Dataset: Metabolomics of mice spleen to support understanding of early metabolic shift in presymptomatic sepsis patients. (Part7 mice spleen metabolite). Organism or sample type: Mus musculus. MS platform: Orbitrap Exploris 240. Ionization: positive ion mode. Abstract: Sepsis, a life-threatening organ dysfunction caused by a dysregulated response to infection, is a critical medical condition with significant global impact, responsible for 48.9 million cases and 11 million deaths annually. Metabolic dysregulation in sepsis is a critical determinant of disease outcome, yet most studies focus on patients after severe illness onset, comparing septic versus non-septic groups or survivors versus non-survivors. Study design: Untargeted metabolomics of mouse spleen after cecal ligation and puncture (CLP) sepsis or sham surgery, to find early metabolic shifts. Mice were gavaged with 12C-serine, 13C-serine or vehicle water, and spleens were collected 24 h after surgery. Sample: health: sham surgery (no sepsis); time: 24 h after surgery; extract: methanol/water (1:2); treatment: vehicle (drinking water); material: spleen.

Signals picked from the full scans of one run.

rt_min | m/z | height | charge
7.20 | 273.167 | 8.7e5 | -
7.22 | 782.423 | 5.6e5 | 3
7.22 | 117.091 | 3.8e5 | -
7.22 | 207.159 | 3.3e5 | -
7.23 | 331.142 | 8.8e5 | -
7.23 | 809.915 | 4.7e5 | 1
7.23 | 233.115 | 3.6e5 | -
7.24 | 177.112 | 1.2e6 | -
7.24 | 327.170 | 1.1e6 | -
7.24 | 103.039 | 1.1e6 | -
7.24 | 199.094 | 8.9e5 | -
7.24 | 101.060 | 5.2e5 | -
7.24 | 637.429 | 3.2e5 | -
7.24 | 235.154 | 3.0e5 | -
7.25 | 155.047 | 1.5e6 | -
7.25 | 332.197 | 1.4e6 | -
7.25 | 127.015 | 6.7e5 | -
7.25 | 354.179 | 6.3e5 | -
7.25 | 366.181 | 3.8e5 | -
7.25 | 98.984 | 3.4e5 | -
7.26 | 664.365 | 7.1e5 | -
7.26 | 336.165 | 4.7e5 | -
7.27 | 88.022 | 1.1e6 | -
7.27 | 151.112 | 8.3e5 | -
7.27 | 223.130 | 7.4e5 | -
7.27 | 179.961 | 6.0e5 | -
7.27 | 133.065 | 3.9e5 | -
7.27 | 181.071 | 3.3e5 | -
7.27 | 201.089 | 3.0e5 | -
7.27 | 193.122 | 2.7e5 | -
7.28 | 231.207 | 2.2e6 | -
7.28 | 211.094 | 1.4e6 | -
7.28 | 651.872 | 1.2e6 | 2
7.28 | 203.128 | 7.5e5 | -
7.28 | 189.112 | 5.9e5 | -
7.28 | 171.102 | 5.9e5 | -
7.28 | 133.101 | 5.6e5 | -
7.28 | 202.144 | 5.1e5 | -
7.28 | 93.070 | 4.6e5 | -
7.28 | 123.117 | 4.4e5 | -
7.28 | 183.102 | 4.4e5 | -
7.28 | 834.441 | 3.4e5 | -
7.29 | 725.380 | 6.4e5 | 3
7.29 | 225.043 | 6.4e5 | -
7.29 | 842.054 | 4.0e5 | -
7.29 | 842.255 | 3.3e5 | -
7.29 | 841.850 | 3.1e5 | -
7.30 | 367.238 | 2.3e6 | -
7.30 | 179.107 | 1.4e6 | -
7.30 | 204.105 | 7.9e5 | -
7.30 | 289.122 | 4.8e5 | -
7.30 | 227.091 | 4.6e5 | -
7.30 | 195.138 | 3.7e5 | -
7.30 | 842.450 | 3.1e5 | -
7.31 | 101.096 | 1.9e6 | -
7.31 | 452.241 | 3.9e5 | -
7.31 | 171.138 | 3.7e5 | -
7.33 | 227.125 | 1.7e6 | -
7.33 | 172.133 | 1.6e6 | -
7.33 | 155.107 | 9.2e5 | -
7.33 | 185.115 | 9.1e5 | -
7.33 | 195.099 | 6.3e5 | -
7.33 | 83.086 | 5.8e5 | -
7.33 | 173.117 | 3.9e5 | -
7.33 | 154.123 | 3.1e5 | -
7.34 | 380.252 | 2.4e6 | -
7.34 | 213.160 | 5.5e5 | -
7.34 | 213.149 | 3.2e5 | -
7.34 | 816.822 | 3.0e5 | -
7.36 | 779.999 | 8.0e5 | -
7.37 | 651.367 | 2.5e6 | 3
7.37 | 177.127 | 9.8e5 | -
7.37 | 780.199 | 7.7e5 | -
7.37 | 780.401 | 7.4e5 | -
7.37 | 186.149 | 5.2e5 | -
7.37 | 656.039 | 5.1e5 | -
7.37 | 788.761 | 2.8e5 | -
7.38 | 255.207 | 2.5e6 | -
7.38 | 89.071 | 1.5e6 | -
7.39 | 222.146 | 1.9e6 | -
7.39 | 207.159 | 1.4e6 | -
7.39 | 183.138 | 1.2e6 | -
7.39 | 334.178 | 6.0e5 | -
7.39 | 201.149 | 5.0e5 | -
7.40 | 261.127 | 2.5e6 | -
7.40 | 289.212 | 1.4e6 | -
7.40 | 95.085 | 1.1e6 | -
7.41 | 479.321 | 8.5e5 | -
7.41 | 169.122 | 4.7e5 | -
7.43 | 739.669 | 2.6e6 | -
7.43 | 766.952 | 2.4e6 | -
7.43 | 828.347 | 2.3e6 | -
7.43 | 796.643 | 2.1e6 | -
7.43 | 796.682 | 2.0e6 | -
7.43 | 862.694 | 1.9e6 | -
7.43 | 862.903 | 1.8e6 | -
7.43 | 739.776 | 1.6e6 | -
7.43 | 862.650 | 1.5e6 | -
7.43 | 739.740 | 1.5e6 | -
7.43 | 862.778 | 1.5e6 | -
7.43 | 941.166 | 9.7e5 | -
7.43 | 828.469 | 9.3e5 | -
7.43 | 862.609 | 7.7e5 | -
7.43 | 714.198 | 7.4e5 | -
7.43 | 739.055 | 6.0e5 | -
7.44 | 828.388 | 2.5e6 | -
7.44 | 796.490 | 2.5e6 | -
7.44 | 739.633 | 2.3e6 | -
7.44 | 828.227 | 2.1e6 | -
7.44 | 766.878 | 2.1e6 | -
7.44 | 828.307 | 2.0e6 | 1
7.44 | 739.848 | 2.0e6 | -
7.44 | 862.819 | 2.0e6 | -
7.44 | 350.181 | 1.9e6 | -
7.44 | 828.267 | 1.8e6 | -
7.44 | 796.334 | 1.8e6 | -
7.44 | 900.158 | 1.7e6 | -
7.44 | 796.295 | 1.5e6 | -
7.44 | 766.840 | 1.5e6 | -
7.44 | 739.705 | 1.5e6 | -
7.44 | 739.812 | 1.4e6 | -
7.44 | 798.488 | 1.1e6 | -
7.44 | 739.525 | 9.4e5 | -
7.44 | 767.801 | 9.3e5 | -
7.44 | 766.802 | 9.0e5 | 3
7.44 | 768.913 | 9.0e5 | -
7.44 | 900.245 | 7.7e5 | -
7.44 | 862.567 | 6.6e5 | -
7.44 | 943.524 | 6.1e5 | -
7.44 | 850.701 | 5.1e5 | -
7.44 | 798.641 | 4.7e5 | -
7.45 | 828.428 | 2.6e6 | -
7.45 | 796.372 | 2.3e6 | -
7.45 | 739.597 | 2.2e6 | -
7.45 | 202.078 | 1.9e6 | -
7.45 | 828.147 | 1.8e6 | -
7.45 | 828.187 | 1.7e6 | 1
7.45 | 862.737 | 1.6e6 | -
7.45 | 651.753 | 1.3e6 | -
7.45 | 767.727 | 1.3e6 | -
7.45 | 941.026 | 1.0e6 | -
7.45 | 900.026 | 9.4e5 | -
7.45 | 797.218 | 7.5e5 | -
7.45 | 652.554 | 7.2e5 | -
7.45 | 830.339 | 7.0e5 | -
7.45 | 769.061 | 5.6e5 | -
7.45 | 203.086 | 5.2e5 | -
7.45 | 766.358 | 4.7e5 | -
7.46 | 814.942 | 2.6e6 | -
7.46 | 814.691 | 2.5e6 | -
7.46 | 652.355 | 1.7e6 | -
7.46 | 814.440 | 1.4e6 | -
7.46 | 828.070 | 7.3e5 | -
7.47 | 807.445 | 2.2e6 | 3
7.47 | 566.313 | 2.1e6 | -
7.47 | 309.227 | 1.5e6 | -
7.47 | 606.086 | 1.3e6 | -
7.47 | 942.181 | 1.1e6 | 3
7.49 | 642.531 | 2.5e6 | 3
7.49 | 642.698 | 2.5e6 | -
7.49 | 771.237 | 2.4e6 | -
7.49 | 770.634 | 1.4e6 | 1
7.49 | 643.033 | 1.2e6 | -
7.49 | 771.438 | 1.1e6 | -
7.49 | 642.364 | 8.0e5 | -
7.50 | 563.510 | 2.1e6 | -
7.50 | 709.130 | 1.5e6 | -
7.50 | 563.711 | 1.2e6 | -
7.50 | 709.381 | 1.1e6 | -
7.50 | 945.170 | 9.8e5 | -
7.50 | 717.115 | 9.4e5 | -
7.50 | 716.864 | 8.1e5 | 2
7.50 | 167.107 | 5.1e5 | -
7.50 | 161.096 | 3.1e5 | -
7.51 | 965.743 | 1.5e6 | -
7.51 | 965.494 | 1.2e6 | 2
7.51 | 856.800 | 1.1e6 | -
7.51 | 965.242 | 6.3e5 | -
7.52 | 155.107 | 7.8e5 | -
7.52 | 293.196 | 6.2e5 | -
7.55 | 88.022 | 4.4e5 | -
7.56 | 212.165 | 1.1e6 | -
7.57 | 236.072 | 2.4e6 | -
7.57 | 158.027 | 2.4e6 | -
7.57 | 141.000 | 6.0e5 | -
7.58 | 197.152 | 6.4e5 | -
7.58 | 109.065 | 6.1e5 | -
7.58 | 640.391 | 4.7e5 | -
7.58 | 83.086 | 4.0e5 | -
7.58 | 151.112 | 3.9e5 | -
7.59 | 287.149 | 1.9e6 | -
7.59 | 214.180 | 1.8e6 | -
7.59 | 347.170 | 1.0e6 | -
7.59 | 268.188 | 8.1e5 | -
7.59 | 236.162 | 7.6e5 | -
7.59 | 891.490 | 4.6e5 | -
7.59 | 684.417 | 3.9e5 | -
7.60 | 247.130 | 1.4e6 | -
7.60 | 227.127 | 2.8e5 | -
7.61 | 203.128 | 1.4e6 | -
